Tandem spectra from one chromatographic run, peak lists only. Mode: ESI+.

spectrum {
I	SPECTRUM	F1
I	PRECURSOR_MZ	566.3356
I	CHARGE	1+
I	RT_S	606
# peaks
pk 123.042 4; pk 140.031 8; pk 221.100 4; pk 248.004 3; pk 249.097 69; pk 249.305 3
pk 264.082 2; pk 275.104 4; pk 449.304 20; pk 450.299 3; pk 450.489 3; pk 520.332 7
pk 522.352 100; pk 523.353 12; pk 561.816 6
}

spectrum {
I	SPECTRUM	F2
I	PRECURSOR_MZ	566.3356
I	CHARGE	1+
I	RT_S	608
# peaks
pk 69.068 2; pk 140.032 23; pk 248.095 4; pk 249.097 100; pk 250.103 6; pk 259.246 4
pk 285.255 4; pk 367.292 3; pk 405.313 7; pk 433.316 3; pk 436.206 6; pk 449.301 6
pk 502.297 2; pk 520.340 7; pk 522.351 37; pk 522.474 3; pk 523.356 4; pk 525.826 4
}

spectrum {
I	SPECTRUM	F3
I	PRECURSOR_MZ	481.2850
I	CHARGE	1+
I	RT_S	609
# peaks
pk 149.055 10; pk 167.067 16; pk 239.097 7; pk 255.139 6; pk 269.145 14; pk 297.183 6
pk 355.222 100; pk 355.375 4; pk 393.270 6; pk 420.193 3; pk 422.236 3; pk 449.278 4
pk 463.278 8; pk 481.288 45
}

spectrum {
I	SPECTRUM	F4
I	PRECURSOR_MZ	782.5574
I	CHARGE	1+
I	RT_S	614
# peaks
pk 184.073 100; pk 280.262 7; pk 556.507 9; pk 574.519 6; pk 674.994 5; pk 695.458 5
pk 764.564 97; pk 765.572 10; pk 766.348 5
}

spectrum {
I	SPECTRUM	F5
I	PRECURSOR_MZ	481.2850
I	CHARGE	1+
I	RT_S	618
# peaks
pk 107.084 11; pk 171.079 7; pk 173.097 12; pk 187.074 5; pk 313.216 3; pk 325.210 3
pk 337.214 8; pk 355.226 100; pk 413.249 6; pk 445.261 4
}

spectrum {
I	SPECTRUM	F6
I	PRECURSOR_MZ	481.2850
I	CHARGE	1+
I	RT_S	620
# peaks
pk 41.037 14; pk 69.069 25; pk 79.053 8; pk 149.067 4; pk 155.083 5; pk 228.111 21
pk 283.896 4; pk 325.208 26; pk 355.224 100; pk 356.223 13; pk 403.264 10; pk 421.235 5
}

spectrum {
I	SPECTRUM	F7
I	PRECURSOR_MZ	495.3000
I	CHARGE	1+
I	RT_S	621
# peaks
pk 69.071 5; pk 267.175 9; pk 297.111 5; pk 369.241 100; pk 436.356 11; pk 477.310 4
pk 495.302 11
}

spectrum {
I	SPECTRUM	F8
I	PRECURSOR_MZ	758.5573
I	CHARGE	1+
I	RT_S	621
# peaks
pk 184.072 100; pk 398.359 3; pk 424.241 2; pk 502.327 3
}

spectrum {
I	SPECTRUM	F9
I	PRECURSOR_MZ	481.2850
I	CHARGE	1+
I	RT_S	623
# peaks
pk 57.068 20; pk 83.086 10; pk 131.045 16; pk 137.020 42; pk 222.106 3; pk 355.224 84
pk 356.228 14; pk 405.232 17; pk 453.297 16; pk 481.289 100
}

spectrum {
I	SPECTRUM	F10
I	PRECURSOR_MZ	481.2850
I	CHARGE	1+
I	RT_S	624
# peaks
pk 149.056 3; pk 283.126 19; pk 355.225 100; pk 481.291 32
}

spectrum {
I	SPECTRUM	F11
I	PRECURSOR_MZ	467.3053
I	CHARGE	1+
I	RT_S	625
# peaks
pk 165.061 15; pk 186.224 94; pk 426.308 58; pk 437.296 100; pk 449.298 22
}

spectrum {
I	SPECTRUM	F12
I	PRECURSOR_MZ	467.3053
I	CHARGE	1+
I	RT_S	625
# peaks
pk 186.223 21; pk 423.330 2; pk 467.311 100
}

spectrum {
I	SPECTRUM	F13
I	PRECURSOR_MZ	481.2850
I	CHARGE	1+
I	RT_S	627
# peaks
pk 258.279 7; pk 298.147 11; pk 325.213 17; pk 337.209 6; pk 355.222 100; pk 355.903 4
pk 419.145 5; pk 425.338 5; pk 453.289 4; pk 463.150 3
}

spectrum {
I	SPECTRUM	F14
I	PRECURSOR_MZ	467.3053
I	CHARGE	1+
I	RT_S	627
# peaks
pk 95.007 6; pk 110.035 7; pk 155.030 3; pk 166.060 20; pk 167.071 8; pk 186.219 12
pk 437.302 5; pk 449.303 11; pk 467.311 100
}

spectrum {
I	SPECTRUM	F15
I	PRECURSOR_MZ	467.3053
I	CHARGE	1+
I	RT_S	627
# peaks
pk 149.132 8; pk 150.069 4; pk 186.219 19; pk 191.086 9; pk 334.256 16; pk 423.329 1
pk 467.311 100
}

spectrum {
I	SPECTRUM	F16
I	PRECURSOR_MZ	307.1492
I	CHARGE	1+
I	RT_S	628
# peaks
pk 141.067 3; pk 161.020 3; pk 173.024 3; pk 173.092 3; pk 175.036 15; pk 187.040 10
pk 189.052 9; pk 201.053 3; pk 207.062 4; pk 261.147 5; pk 271.135 23; pk 289.143 100
pk 290.149 4; pk 307.152 5
}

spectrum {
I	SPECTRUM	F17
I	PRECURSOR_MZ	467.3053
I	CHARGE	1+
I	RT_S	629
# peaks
pk 150.064 4; pk 186.219 21; pk 437.295 2; pk 449.295 10; pk 467.312 100
}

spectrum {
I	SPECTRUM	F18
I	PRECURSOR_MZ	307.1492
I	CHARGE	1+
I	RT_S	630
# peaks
pk 55.054 3; pk 131.046 3; pk 173.056 2; pk 175.040 11; pk 187.038 13; pk 189.054 8
pk 201.053 3; pk 271.130 8; pk 289.143 100; pk 290.145 3
}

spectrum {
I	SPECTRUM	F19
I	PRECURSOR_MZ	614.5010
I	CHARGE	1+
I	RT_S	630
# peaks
pk 186.224 15; pk 187.224 17; pk 570.417 12; pk 614.508 100
}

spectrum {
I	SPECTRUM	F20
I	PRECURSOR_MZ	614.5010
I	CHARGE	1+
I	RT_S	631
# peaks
pk 59.059 4; pk 186.220 20; pk 187.225 13; pk 429.482 4; pk 568.466 10; pk 610.985 3
pk 614.509 100
}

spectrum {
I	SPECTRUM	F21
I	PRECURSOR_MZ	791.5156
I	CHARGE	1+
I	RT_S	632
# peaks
pk 59.051 1; pk 59.061 5; pk 71.085 1; pk 85.028 3; pk 187.059 3; pk 217.031 4
pk 245.229 2; pk 279.195 7; pk 309.252 5; pk 313.270 4; pk 336.395 1; pk 447.275 1
pk 483.968 1; pk 492.260 2; pk 509.197 2; pk 511.290 28; pk 512.306 2; pk 529.295 5
pk 535.283 32; pk 536.277 3; pk 537.301 2; pk 553.311 2; pk 615.494 16; pk 649.521 2
pk 791.525 100
}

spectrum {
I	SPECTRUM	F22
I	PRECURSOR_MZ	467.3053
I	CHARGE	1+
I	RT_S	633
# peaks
pk 166.058 20; pk 186.219 100; pk 419.294 29; pk 422.307 22; pk 423.323 13; pk 449.309 5
}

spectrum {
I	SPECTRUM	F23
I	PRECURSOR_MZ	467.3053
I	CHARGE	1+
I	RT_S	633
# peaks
pk 186.220 100; pk 187.149 16; pk 340.240 12; pk 410.200 16; pk 437.296 16
}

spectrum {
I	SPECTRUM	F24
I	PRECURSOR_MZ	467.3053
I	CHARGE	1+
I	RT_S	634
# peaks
pk 186.222 83; pk 324.242 100; pk 378.249 34; pk 407.258 53
}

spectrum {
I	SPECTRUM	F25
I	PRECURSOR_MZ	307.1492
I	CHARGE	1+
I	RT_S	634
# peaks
pk 57.069 5; pk 123.042 5; pk 133.064 3; pk 148.052 2; pk 163.035 8; pk 175.037 15
pk 175.072 4; pk 187.042 2; pk 193.048 5; pk 201.050 5; pk 203.142 4; pk 229.084 6
pk 249.180 3; pk 259.132 2; pk 271.133 14; pk 289.143 100; pk 307.152 5
}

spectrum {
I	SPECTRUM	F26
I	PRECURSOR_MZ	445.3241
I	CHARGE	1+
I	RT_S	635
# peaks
pk 57.068 7; pk 147.115 10; pk 161.099 5; pk 169.087 30; pk 175.149 14; pk 193.120 21
pk 201.161 9; pk 231.134 16; pk 245.223 16; pk 255.173 16; pk 273.184 3; pk 283.204 11
pk 317.247 8; pk 343.260 13; pk 357.241 7; pk 363.296 13; pk 367.263 13; pk 374.053 13
pk 375.250 7; pk 381.314 4; pk 385.307 15; pk 393.318 32; pk 399.326 13; pk 401.298 16
pk 409.307 36; pk 409.465 4; pk 411.328 31; pk 412.326 7; pk 427.319 65; pk 445.329 100
}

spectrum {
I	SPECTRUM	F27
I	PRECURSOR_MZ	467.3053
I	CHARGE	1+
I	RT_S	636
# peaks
pk 107.045 85; pk 135.041 88; pk 135.114 86; pk 186.219 100; pk 385.230 33; pk 417.025 20
pk 440.235 29; pk 449.302 55
}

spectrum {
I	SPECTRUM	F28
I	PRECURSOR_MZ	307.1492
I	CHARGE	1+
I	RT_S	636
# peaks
pk 131.086 3; pk 131.102 5; pk 133.061 4; pk 175.039 15; pk 191.029 5; pk 201.058 3
pk 271.133 14; pk 288.956 4; pk 289.108 3; pk 289.143 100
}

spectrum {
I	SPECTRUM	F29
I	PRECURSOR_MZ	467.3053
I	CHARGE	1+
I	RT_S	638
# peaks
pk 166.062 4; pk 186.220 13; pk 236.109 11; pk 421.313 1; pk 450.300 4; pk 467.310 100
}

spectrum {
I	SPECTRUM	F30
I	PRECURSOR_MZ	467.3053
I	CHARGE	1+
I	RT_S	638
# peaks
pk 70.063 11; pk 155.032 9; pk 186.221 17; pk 421.309 16; pk 467.312 100
}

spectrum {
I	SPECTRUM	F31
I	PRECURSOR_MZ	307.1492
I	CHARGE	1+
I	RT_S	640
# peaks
pk 55.052 4; pk 175.038 18; pk 187.031 2; pk 189.055 2; pk 191.032 3; pk 201.053 3
pk 271.133 24; pk 289.144 100; pk 290.147 2
}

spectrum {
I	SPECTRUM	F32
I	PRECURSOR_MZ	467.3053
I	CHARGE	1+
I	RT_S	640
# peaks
pk 74.098 3; pk 186.223 30; pk 324.247 4; pk 423.316 16; pk 449.302 5; pk 467.310 100
}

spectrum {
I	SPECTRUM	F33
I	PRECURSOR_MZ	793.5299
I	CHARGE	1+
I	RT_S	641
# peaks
pk 171.066 4; pk 199.015 3; pk 318.171 2; pk 476.274 6; pk 483.292 4; pk 484.295 2
pk 509.302 2; pk 511.281 11; pk 537.300 50; pk 538.294 9; pk 617.513 13; pk 659.512 2
pk 790.112 2; pk 793.541 100
}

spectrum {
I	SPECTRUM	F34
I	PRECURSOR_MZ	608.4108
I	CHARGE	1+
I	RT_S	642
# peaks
pk 46.066 14; pk 608.418 100
}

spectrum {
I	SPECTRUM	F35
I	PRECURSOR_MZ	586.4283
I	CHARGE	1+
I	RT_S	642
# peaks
pk 186.222 30; pk 362.190 36; pk 515.252 9; pk 530.374 100
}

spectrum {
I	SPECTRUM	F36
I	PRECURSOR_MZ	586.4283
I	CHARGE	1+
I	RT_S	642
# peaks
pk 239.028 3; pk 282.158 9; pk 457.789 4; pk 474.311 88; pk 474.398 4; pk 475.308 10
pk 529.132 5; pk 530.376 100; pk 531.380 52; pk 532.081 4
}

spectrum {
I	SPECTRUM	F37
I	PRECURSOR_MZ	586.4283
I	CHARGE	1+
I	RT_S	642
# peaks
pk 57.068 28; pk 60.043 8; pk 72.079 6; pk 109.099 15; pk 187.225 10; pk 189.164 5
pk 268.144 10; pk 306.124 18; pk 324.204 2; pk 362.187 71; pk 418.249 100; pk 418.416 3
pk 472.818 3; pk 474.120 6; pk 474.312 89; pk 475.317 14
}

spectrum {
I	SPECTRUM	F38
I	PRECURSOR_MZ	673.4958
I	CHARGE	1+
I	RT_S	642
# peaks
pk 88.076 100; pk 102.090 9; pk 446.318 5; pk 575.505 8; pk 586.434 28; pk 601.226 4
pk 673.504 69
}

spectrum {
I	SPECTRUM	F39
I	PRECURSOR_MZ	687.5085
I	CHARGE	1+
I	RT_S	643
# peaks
pk 43.018 4; pk 59.059 5; pk 60.044 100; pk 101.070 74; pk 102.073 18; pk 102.091 95
pk 105.069 2; pk 223.078 2; pk 586.435 5; pk 587.440 3; pk 589.502 2; pk 687.505 3
}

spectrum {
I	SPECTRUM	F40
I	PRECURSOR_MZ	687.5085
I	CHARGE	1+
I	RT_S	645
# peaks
pk 60.043 40; pk 101.070 58; pk 101.103 5; pk 102.090 100; pk 427.400 2; pk 488.189 3
pk 586.441 8; pk 628.848 3
}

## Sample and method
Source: Penicillium atrosanguineum
Instrument: 6545 Q-TOF LC/MS
Study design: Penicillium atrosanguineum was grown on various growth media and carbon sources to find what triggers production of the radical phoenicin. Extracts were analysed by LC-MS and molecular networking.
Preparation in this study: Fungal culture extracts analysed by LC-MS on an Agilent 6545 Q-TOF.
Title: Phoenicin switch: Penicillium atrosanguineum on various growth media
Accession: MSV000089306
